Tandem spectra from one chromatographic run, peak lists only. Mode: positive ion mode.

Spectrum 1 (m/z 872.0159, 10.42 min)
572.5564 [57] 572.5800 [33] 573.4979 [91] 574.4763 [57] 574.5028 [83] 574.5778 [38] 574.6217 [30] 575.4882 [29]
575.5043 [38] 576.5162 [38] 589.5193 [57] 598.4686 [31] 599.5007 [23] 600.4951 [46] 600.5275 [23] 601.5204 [93]
784.5670 [26] 854.8309 [100]

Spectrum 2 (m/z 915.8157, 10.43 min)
59.0626 [3] 593.5372 [3] 610.8696 [17] 611.8749 [62] 612.8821 [48] 613.8855 [19] 897.8674 [10] 898.7814 [3]
915.8094 [100]

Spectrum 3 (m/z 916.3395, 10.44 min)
610.8697 [4] 611.8770 [46] 612.8831 [43] 613.8889 [16] 614.8901 [2] 916.3361 [100]

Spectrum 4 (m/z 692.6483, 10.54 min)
369.3517 [44] 370.3553 [100] 371.3591 [65]

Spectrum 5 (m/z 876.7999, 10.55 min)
265.2514 [8] 339.2887 [5] 575.4998 [22] 577.5141 [100] 578.5237 [6] 578.9037 [7] 579.0878 [6] 579.2728 [5]
579.4553 [5] 579.5224 [11] 603.5292 [94] 605.5289 [29] 859.7701 [21] 874.0013 [5] 876.7953 [60]

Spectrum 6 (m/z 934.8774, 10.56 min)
74.0985 [3] 88.1132 [2] 102.1288 [21] 605.5428 [2] 627.5280 [1] 857.7117 [1] 931.8983 [2] 934.8718 [100]

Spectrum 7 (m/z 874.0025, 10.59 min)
369.3543 [26] 573.4853 [17] 574.4837 [11] 574.5038 [18] 574.5839 [22] 575.5023 [47] 576.5045 [100] 576.6161 [14]
577.5156 [13] 599.4932 [18] 600.5073 [71] 600.6079 [10] 601.5203 [30] 602.5224 [30] 603.5418 [13] 856.7388 [38]
856.7540 [30] 856.8522 [43]

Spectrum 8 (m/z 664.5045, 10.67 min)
369.3530 [100] 496.2629 [7] 577.4154 [12] 608.3865 [4] 629.5312 [6]

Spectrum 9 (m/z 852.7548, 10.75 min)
551.5029 [76] 579.5339 [100] 607.5666 [5]

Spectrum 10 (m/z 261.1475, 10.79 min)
98.9726 [100] 99.9780 [29] 140.0004 [29] 141.0083 [15] 142.0351 [10] 158.9881 [5] 159.0006 [5] 159.0276 [8]
200.9299 [24] 244.1325 [19]

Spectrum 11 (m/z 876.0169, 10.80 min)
575.5010 [54] 576.5089 [99] 577.5187 [46] 578.5206 [90] 578.5693 [7] 590.5458 [5] 592.5363 [4] 601.5193 [44]
602.5207 [100] 602.6108 [4] 603.5334 [16] 604.5436 [18] 606.5376 [4] 858.7305 [5] 858.7723 [16] 858.8782 [9]

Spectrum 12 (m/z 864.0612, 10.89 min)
563.5372 [42] 564.5410 [90] 577.5143 [9] 578.5172 [20] 589.5540 [42] 590.5557 [100] 604.5359 [4] 846.7991 [26]

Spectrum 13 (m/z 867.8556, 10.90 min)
579.5320 [65] 580.5352 [100]

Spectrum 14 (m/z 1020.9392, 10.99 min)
369.3519 [12] 370.3538 [7] 738.6897 [2] 935.7980 [1] 937.8107 [2] 938.8182 [28] 1003.8631 [2] 1020.9379 [100]

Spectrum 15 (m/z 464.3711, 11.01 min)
74.0983 [85] 88.1135 [15] 102.1289 [8] 294.1728 [7] 343.0204 [6] 377.2193 [6] 429.0724 [5] 447.1165 [12]
464.3702 [100]

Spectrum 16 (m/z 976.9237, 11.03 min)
88.1131 [11] 973.6970 [1] 976.9172 [100]

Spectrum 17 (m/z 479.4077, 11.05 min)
88.1132 [100] 89.1162 [25]

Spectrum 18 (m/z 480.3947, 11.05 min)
88.1131 [100] 89.1165 [39] 90.1197 [7] 480.3954 [86]

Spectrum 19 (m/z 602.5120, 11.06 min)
88.1132 [51] 284.9755 [2] 602.5166 [100]

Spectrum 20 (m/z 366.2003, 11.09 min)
88.1131 [48] 201.0455 [9] 279.0932 [100] 366.2020 [39]

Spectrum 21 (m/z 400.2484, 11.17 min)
74.0996 [5] 88.1134 [100] 271.1539 [6] 279.9264 [6] 383.2785 [10] 400.2459 [42]

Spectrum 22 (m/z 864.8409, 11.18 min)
563.5364 [18] 565.5510 [70] 577.5184 [17] 591.5678 [100] 593.5850 [6] 619.5999 [4] 847.8091 [13]

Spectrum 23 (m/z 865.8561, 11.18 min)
563.5375 [8] 564.5413 [16] 565.5542 [35] 566.5557 [78] 577.5225 [11] 578.5186 [18] 591.5708 [44] 592.5721 [100]
593.5822 [6] 594.5875 [9] 620.5944 [10] 648.6212 [5] 848.8104 [16] 848.8444 [5]

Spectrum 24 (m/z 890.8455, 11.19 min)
575.5015 [9] 589.5576 [13] 591.5673 [53] 593.5839 [53] 603.5330 [8] 617.5829 [66] 619.5975 [8] 645.6207 [8]
873.8269 [11] 890.8441 [100]

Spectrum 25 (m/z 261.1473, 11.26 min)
69.0710 [4] 88.1116 [10] 98.9766 [100] 101.9480 [39] 140.0031 [42] 141.0029 [82] 141.0338 [36] 159.0325 [36]
159.9740 [19] 160.0007 [19] 160.0370 [29] 201.0638 [44] 242.9721 [52]

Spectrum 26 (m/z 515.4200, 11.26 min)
55.0263 [6] 88.1140 [52] 102.1284 [40] 115.0210 [17] 116.1380 [12] 143.0161 [39] 329.2133 [100] 432.3034 [6]
455.2224 [49] 515.4236 [83]

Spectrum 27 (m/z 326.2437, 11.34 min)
84.0829 [5] 88.1138 [100] 89.1175 [8] 102.1292 [10] 107.9652 [4] 197.1016 [4] 197.1356 [7] 239.1514 [6]
241.1965 [6] 243.1709 [5] 265.9540 [6] 265.9742 [6] 266.1812 [4] 309.1612 [4] 309.2065 [4] 309.2255 [16]
326.2479 [67]

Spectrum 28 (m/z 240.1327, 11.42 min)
84.0832 [3] 85.0411 [27] 127.0871 [56] 149.0226 [4] 179.9930 [2] 180.9783 [26] 195.1205 [3] 198.0869 [5]
198.1230 [5] 240.1346 [100]

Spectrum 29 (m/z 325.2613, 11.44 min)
88.1129 [100] 181.0598 [16] 196.1505 [9] 199.1444 [8] 208.1716 [12] 223.1078 [13] 238.1562 [27] 242.1800 [8]
242.1873 [5] 264.9839 [10] 265.1219 [4] 265.1485 [6] 283.1734 [13] 325.2576 [78]

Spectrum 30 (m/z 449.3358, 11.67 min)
59.0631 [46] 88.1136 [3] 366.2143 [3] 389.0459 [2] 449.3391 [100]

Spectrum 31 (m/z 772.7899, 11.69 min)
184.0739 [3] 279.2328 [4] 298.2749 [4] 475.5226 [33] 492.5506 [5] 571.6168 [4] 755.7610 [69] 772.7890 [100]

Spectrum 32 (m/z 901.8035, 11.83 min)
533.4600 [1] 578.5215 [1] 600.4991 [1] 601.5148 [9] 602.5188 [15] 603.5305 [4] 604.5358 [10] 628.5319 [1]
884.7717 [4] 901.7962 [100]

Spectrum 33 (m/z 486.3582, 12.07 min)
59.0641 [2] 88.1138 [48] 366.1507 [3] 399.2471 [4] 486.3546 [100]

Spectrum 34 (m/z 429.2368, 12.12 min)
88.1134 [10] 89.1172 [2] 102.1283 [8] 103.1310 [4] 104.9932 [1] 128.9536 [1] 165.0907 [8] 177.0943 [1]
205.1269 [1] 324.9881 [1] 368.9241 [1] 368.9685 [2] 369.0027 [2] 369.0583 [1] 369.0759 [2] 371.1664 [4]
401.3366 [1] 429.2401 [100]

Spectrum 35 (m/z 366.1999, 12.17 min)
88.1134 [56] 201.0466 [12] 279.0933 [100] 366.1986 [35]

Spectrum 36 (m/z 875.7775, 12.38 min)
575.5015 [10] 576.5060 [19] 577.5147 [8] 578.5211 [16] 601.5154 [8] 602.5194 [19] 603.5276 [1] 604.5349 [3]
788.6043 [1] 858.7431 [2] 858.7721 [2] 875.7870 [100]

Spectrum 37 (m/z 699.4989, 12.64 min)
579.5337 [18] 601.5134 [25] 699.4909 [100]

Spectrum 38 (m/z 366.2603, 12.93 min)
88.1127 [78] 201.0457 [10] 279.0929 [100] 331.2523 [5] 366.2633 [22]

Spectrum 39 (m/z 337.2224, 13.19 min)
84.0820 [6] 88.1148 [7] 104.9927 [4] 128.9554 [4] 186.9971 [4] 191.1512 [3] 194.0915 [4] 216.9498 [3]
236.1386 [12] 250.2246 [7] 254.1509 [21] 254.1836 [5] 254.9815 [6] 269.0005 [6] 278.9060 [3] 279.0933 [10]
295.2149 [6] 337.2256 [100]

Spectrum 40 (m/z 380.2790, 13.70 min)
60.0841 [4] 84.0820 [4] 88.1127 [16] 102.1290 [100] 195.1190 [5] 196.1424 [4] 201.0467 [6] 212.1359 [4]
259.9311 [7] 279.0911 [56] 279.1344 [4] 285.9447 [5] 293.1914 [8] 297.1927 [9] 321.2101 [4] 363.2884 [4]
380.2739 [50]

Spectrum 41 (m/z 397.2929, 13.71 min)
88.1137 [19] 155.0302 [8] 173.0441 [11] 276.9514 [10] 285.1638 [13] 292.9915 [5] 296.1991 [7] 310.1811 [7]
310.2117 [6] 314.1869 [5] 315.1812 [6] 336.9658 [12] 336.9767 [5] 337.1555 [6] 338.1828 [5] 380.1836 [5]
380.2758 [6] 397.2955 [100]

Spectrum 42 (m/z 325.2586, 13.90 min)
84.0820 [5] 88.1130 [100] 127.0854 [4] 181.0592 [4] 196.1443 [7] 208.1681 [6] 223.1097 [9] 224.1085 [5]
238.1557 [14] 242.1858 [13] 264.9852 [12] 283.1660 [8] 308.1636 [5] 325.2609 [71]

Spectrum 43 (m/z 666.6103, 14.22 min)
369.3514 [100] 666.6159 [38]

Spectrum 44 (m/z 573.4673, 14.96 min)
59.0635 [18] 253.9779 [3] 356.2914 [3] 384.3156 [3] 412.3533 [2] 415.2775 [4] 453.1830 [4] 472.2644 [2]
490.2518 [7] 513.1932 [6] 513.2208 [2] 513.2527 [3] 515.1843 [4] 522.3030 [5] 538.3159 [2] 538.4836 [2]
556.4269 [4] 573.4664 [100]

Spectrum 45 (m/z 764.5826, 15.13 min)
88.1135 [1] 102.1285 [11] 413.2654 [1] 579.5313 [10] 617.1743 [1] 764.5725 [100]

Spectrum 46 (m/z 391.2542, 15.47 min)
149.0234 [100] 167.0341 [12] 279.1595 [7]

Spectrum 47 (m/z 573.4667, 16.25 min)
59.0633 [20] 88.1117 [2] 412.3478 [2] 437.2136 [1] 453.1812 [2] 513.1787 [3] 556.4196 [3] 573.4645 [100]

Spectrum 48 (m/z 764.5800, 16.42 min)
88.1140 [1] 102.1285 [12] 413.2696 [1] 579.5325 [12] 617.1871 [1] 764.5714 [100]

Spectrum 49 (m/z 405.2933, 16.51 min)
84.0840 [9] 88.1131 [22] 149.0234 [100] 222.9084 [16] 239.1464 [14] 240.9180 [11] 241.0218 [19] 284.9396 [8]
300.9568 [9] 320.2333 [5] 322.1805 [16] 322.2159 [87] 327.9507 [17] 344.9725 [19] 344.9936 [9] 345.0736 [5]
345.1844 [9] 345.2309 [26]

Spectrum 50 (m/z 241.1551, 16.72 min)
98.9753 [9] 121.9664 [9] 127.0866 [5] 128.0889 [5] 180.9782 [100] 199.1441 [5]

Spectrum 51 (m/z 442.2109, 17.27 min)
88.1130 [61] 102.1290 [100] 105.0287 [5] 116.1455 [29] 128.9520 [7] 269.0693 [30] 337.9771 [11] 355.2356 [5]
357.1455 [37] 382.0410 [10] 398.0266 [12] 442.2127 [96]

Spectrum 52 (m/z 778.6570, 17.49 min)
221.0476 [17] 461.2922 [6] 473.3273 [26] 725.6089 [10] 743.6203 [97] 761.6279 [11] 778.6549 [100]

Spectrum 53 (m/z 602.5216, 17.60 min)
88.1130 [44] 602.5160 [100]

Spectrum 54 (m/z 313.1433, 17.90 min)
91.0554 [81] 149.0228 [100] 164.9241 [6] 205.0857 [30] 271.1869 [5] 313.1412 [59]

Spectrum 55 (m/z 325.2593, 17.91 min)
84.0828 [11] 88.1128 [100] 196.1457 [8] 202.9765 [11] 208.1727 [14] 223.1080 [21] 224.1327 [7] 224.1745 [15]
238.1488 [12] 242.1861 [10] 265.1200 [10] 265.1453 [7] 265.1639 [7] 266.1690 [21] 280.0966 [8] 283.1806 [10]
308.2586 [14] 325.2590 [49]

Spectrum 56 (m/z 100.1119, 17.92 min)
53.0435 [4] 55.0572 [100] 58.0673 [5] 83.0873 [77] 100.1137 [96]

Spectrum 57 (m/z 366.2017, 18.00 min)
88.1128 [28] 201.0461 [16] 223.1059 [7] 223.1335 [6] 239.1394 [5] 279.0927 [100] 282.1792 [12] 306.1403 [5]
348.9778 [4]

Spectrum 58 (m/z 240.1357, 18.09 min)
84.0803 [2] 85.0415 [20] 106.0383 [2] 127.0865 [45] 139.0879 [5] 149.0229 [3] 153.1024 [5] 156.0754 [2]
158.0117 [2] 164.0790 [3] 180.9763 [10] 195.1216 [3] 198.0899 [6] 198.1226 [4] 223.1187 [6] 240.1333 [100]

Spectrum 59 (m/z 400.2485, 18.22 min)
74.0983 [8] 88.1135 [100] 220.9159 [5] 256.9616 [12] 257.9670 [8] 271.1548 [12] 279.9363 [7] 337.9842 [7]
338.9692 [10] 339.9726 [24] 341.0919 [5] 355.1182 [9] 383.2841 [9] 400.2503 [51]

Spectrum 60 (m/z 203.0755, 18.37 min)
82.9991 [100] 101.0089 [72] 143.0181 [18] 143.0552 [71] 161.0699 [6] 173.1049 [5] 203.0753 [14]

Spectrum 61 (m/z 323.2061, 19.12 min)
84.0816 [8] 98.9751 [20] 104.9924 [18] 158.9963 [8] 159.0330 [15] 159.0691 [7] 180.0782 [9] 202.9711 [6]
222.1217 [16] 240.1334 [7] 240.1658 [14] 256.9652 [7] 262.9816 [100] 263.0207 [9] 264.1555 [6] 278.9101 [7]
281.1618 [6] 323.2081 [89]

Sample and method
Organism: Homo sapiens
This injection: method: reversed-phase LC-MS, positive mode, QTOF; material: plasma; clinical group: healthy control; treatment: peak exercise
Project: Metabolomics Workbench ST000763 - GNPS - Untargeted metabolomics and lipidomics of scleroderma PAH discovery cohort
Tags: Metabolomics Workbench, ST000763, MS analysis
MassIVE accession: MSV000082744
